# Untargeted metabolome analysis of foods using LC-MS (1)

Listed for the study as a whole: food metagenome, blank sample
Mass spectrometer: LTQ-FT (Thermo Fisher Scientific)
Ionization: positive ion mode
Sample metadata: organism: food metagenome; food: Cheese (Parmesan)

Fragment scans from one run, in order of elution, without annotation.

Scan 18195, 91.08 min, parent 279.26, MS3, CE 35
m/e,RA
95.1493,10
108.9552,6
120.8340,6
122.8635,14
137.2255,6
147.1452,12
151.0455,8
159.1704,7
161.0146,11
168.9836,6
183.0002,9
187.2463,7
207.2387,13
221.1893,9
223.3452,15
237.1783,9
243.2067,45
261.3741,100

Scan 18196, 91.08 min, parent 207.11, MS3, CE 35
m/e,RA
108.8814,4
120.9045,3
122.9505,4
133.0541,8
147.1405,4
189.1118,100

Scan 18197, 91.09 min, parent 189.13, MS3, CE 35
m/e,RA
91.0691,17
119.2081,28
121.2479,17
133.0696,88
147.0703,100
161.0429,100

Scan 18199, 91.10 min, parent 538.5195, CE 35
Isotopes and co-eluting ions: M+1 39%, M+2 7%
m/e,RA
184.1999,3
289.9703,2
344.0555,3
397.2314,5
422.2224,2
474.9565,24
475.8299,3
493.6666,5
520.4459,100

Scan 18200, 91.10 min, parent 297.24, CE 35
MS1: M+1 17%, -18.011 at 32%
m/e,RA
261.2087,4
279.1913,100

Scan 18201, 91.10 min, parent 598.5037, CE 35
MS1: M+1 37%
m/e,RA
299.2584,56
327.2490,29
353.3976,10
355.3160,39
381.4529,19
409.4474,31
411.3261,9
419.0905,6
437.4470,82
454.0627,4
460.8857,5
463.4077,7
465.4718,100
531.5867,4
560.3927,10
566.8610,5
581.5350,42
589.7594,13

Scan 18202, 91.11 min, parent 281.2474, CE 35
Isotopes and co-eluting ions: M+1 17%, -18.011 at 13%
m/e,RA
139.0783,2
148.9104,3
183.0532,3
189.2022,2
192.9997,3
196.9304,5
221.1535,5
225.1865,8
239.2234,2
245.1972,19
263.2717,100

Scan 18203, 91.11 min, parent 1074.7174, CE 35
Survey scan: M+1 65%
m/e,RA
396.9391,4
405.1125,5
441.1061,4
497.4780,5
555.3559,10
573.6504,10
705.3339,21
757.3510,5
804.3408,5
819.6655,8
912.3695,5
925.2240,18
926.5925,4
931.1921,15
969.7068,18
1045.3959,24
1057.4219,100
1058.0830,4

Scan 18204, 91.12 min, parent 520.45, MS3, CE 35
m/e,RA
211.0557,5
236.1351,8
256.0961,5
264.3395,100
282.3456,7
461.3318,3
465.4954,2
478.6181,2
490.4123,6
502.4954,42

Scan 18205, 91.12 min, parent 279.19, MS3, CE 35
m/e,RA
95.0147,7
109.0341,7
122.9493,7
133.4156,5
139.0695,7
159.1566,5
161.0755,15
167.1600,6
173.2321,8
179.0542,7
181.1282,6
205.0703,6
207.2305,13
209.2320,9
215.1683,5
223.2722,6
243.2046,45
261.2184,100

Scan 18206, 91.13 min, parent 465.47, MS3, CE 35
m/e,RA
265.4152,85
436.5464,100
437.4014,16
438.7186,14
457.7255,39

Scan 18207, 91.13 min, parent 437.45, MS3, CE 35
m/e,RA
211.2594,39
229.2225,50
237.5808,43
265.2849,100

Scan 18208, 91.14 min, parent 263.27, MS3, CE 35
m/e,RA
107.1650,4
137.1310,2
146.9785,2
163.0832,5
165.3376,3
171.1378,5
189.0992,7
203.3800,5
217.1470,4
221.1990,2
235.1296,8
245.3313,100

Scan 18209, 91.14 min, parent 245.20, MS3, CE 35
m/e,RA
104.8407,100
119.2663,19
122.9583,45
133.1162,84
147.2359,39
178.7321,30
189.2267,28

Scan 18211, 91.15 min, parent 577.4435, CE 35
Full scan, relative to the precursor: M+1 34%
m/e,RA
267.0233,7
299.2383,8
321.2465,11
327.0768,6
349.2120,54
352.2220,10
355.2716,24
377.2587,7
401.4487,13
405.3613,39
411.7236,16
433.3928,27
439.3317,100
446.7182,6
461.3544,85
533.7877,6
549.9782,10
559.2601,36

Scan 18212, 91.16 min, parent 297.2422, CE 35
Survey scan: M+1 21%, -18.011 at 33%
m/e,RA
125.0555,4
142.9910,3
152.9567,6
157.0385,6
165.0646,3
167.0042,2
171.0931,5
179.1884,4
183.1423,4
185.0819,10
197.1099,7
199.0350,6
207.0546,3
211.0305,6
225.1395,8
245.2688,20
263.1979,100
281.1004,69

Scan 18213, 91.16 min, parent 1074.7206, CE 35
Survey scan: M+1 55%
m/e,RA
395.0503,2
465.4384,5
485.3653,2
513.2659,3
531.0757,4
547.6451,3
635.3879,2
645.2896,5
705.7797,3
749.2760,2
925.2640,6
931.4713,2
945.5447,2
969.4254,3
1013.1598,12
1057.5111,100

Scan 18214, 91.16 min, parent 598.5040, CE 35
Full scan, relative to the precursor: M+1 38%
m/e,RA
265.1625,7
299.1039,42
327.2305,15
355.4005,28
359.3540,6
381.3313,9
383.3330,7
409.2836,37
411.3186,9
413.5055,3
437.4870,52
465.5269,100
511.7921,5
567.6082,4
580.3306,4
581.4791,13
591.2612,3

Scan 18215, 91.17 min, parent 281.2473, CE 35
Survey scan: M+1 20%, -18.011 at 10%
m/e,RA
152.9149,2
165.9674,2
169.1133,4
171.2193,3
183.0725,6
185.0878,4
193.2003,3
197.1876,6
206.9793,3
211.1088,5
221.1432,6
224.9001,4
239.1393,3
245.2284,11
263.2509,100
265.0909,2

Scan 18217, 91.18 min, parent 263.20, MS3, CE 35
m/e,RA
94.9424,2
100.8405,3
109.0698,4
121.1087,4
123.0574,4
136.8055,3
149.0837,4
151.0829,3
161.2180,4
165.1600,3
175.0977,5
181.3630,2
189.0626,3
193.0684,3
203.3565,5
217.2399,3
219.2256,3
245.2764,100

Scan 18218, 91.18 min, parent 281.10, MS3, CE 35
m/e,RA
94.1430,2
139.0885,2
149.2053,3
165.4697,6
170.8964,6
177.1542,11
181.0534,4
185.1265,15
189.2881,8
221.1839,4
224.9704,4
235.3176,5
245.3279,37
263.2352,100

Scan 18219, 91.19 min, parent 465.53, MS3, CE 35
m/e,RA
135.0196,100
181.0470,26
247.2215,30
265.3539,73
293.4705,19

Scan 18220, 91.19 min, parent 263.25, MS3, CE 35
m/e,RA
107.0425,3
109.0081,3
119.2011,2
123.0774,3
146.9941,3
150.9710,4
161.1583,2
163.1175,4
165.0236,3
175.1700,4
181.3940,3
189.1109,5
203.0031,4
205.0030,4
235.2567,2
245.2853,100

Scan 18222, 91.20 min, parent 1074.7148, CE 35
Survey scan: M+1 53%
m/e,RA
335.2894,2
360.7503,7
397.1225,5
399.3674,9
484.6522,23
487.7009,5
557.2708,3
571.3388,2
661.1807,9
757.5143,3
837.1259,3
881.5203,3
931.4226,12
951.3341,4
1012.8176,12
1013.8101,10
1028.2059,6
1057.4381,100

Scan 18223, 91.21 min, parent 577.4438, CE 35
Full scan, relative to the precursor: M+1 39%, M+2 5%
m/e,RA
251.7374,5
265.0717,4
319.0687,5
321.2100,26
327.3361,32
349.3096,45
377.3494,23
405.3737,41
433.4141,24
438.8673,4
439.5047,60
461.3980,100
534.1379,4
545.8586,5
558.5900,10
559.4099,20
560.4696,5
568.1280,4

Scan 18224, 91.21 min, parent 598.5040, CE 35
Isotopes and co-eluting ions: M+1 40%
m/e,RA
299.2282,81
318.2162,4
327.3172,33
353.3923,17
355.3695,51
381.4296,17
383.2581,13
383.8926,9
409.3864,43
411.4387,8
437.4784,100
463.0416,5
510.4247,8
567.7453,10
570.7656,9
574.8513,4
580.2737,7
581.3953,36

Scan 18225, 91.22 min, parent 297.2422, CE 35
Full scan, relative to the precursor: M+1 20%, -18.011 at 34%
m/e,RA
125.0416,2
126.9597,4
139.0692,3
152.9915,2
157.0216,3
167.1498,2
169.0356,2
171.0444,3
179.1722,2
185.0874,9
197.1334,7
207.1717,2
211.0938,6
221.1321,4
225.1873,10
245.2170,18
263.1894,100
281.1959,72

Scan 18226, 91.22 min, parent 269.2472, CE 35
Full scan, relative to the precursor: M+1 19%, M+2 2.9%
m/e,RA
114.9886,3
143.0334,2
152.9227,3
154.9088,2
156.9580,3
167.1293,4
170.9233,4
177.2014,2
185.0802,8
199.1786,7
213.1160,6
233.2124,19
251.1868,100

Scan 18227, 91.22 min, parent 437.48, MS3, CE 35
m/e,RA
137.0104,33
150.7433,94
183.0061,60
237.6089,85
265.4297,90
321.5500,100
363.5610,46
400.0318,84

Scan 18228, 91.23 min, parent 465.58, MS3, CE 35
m/e,RA
140.4428,12
219.4399,100
229.5905,26
247.2680,13
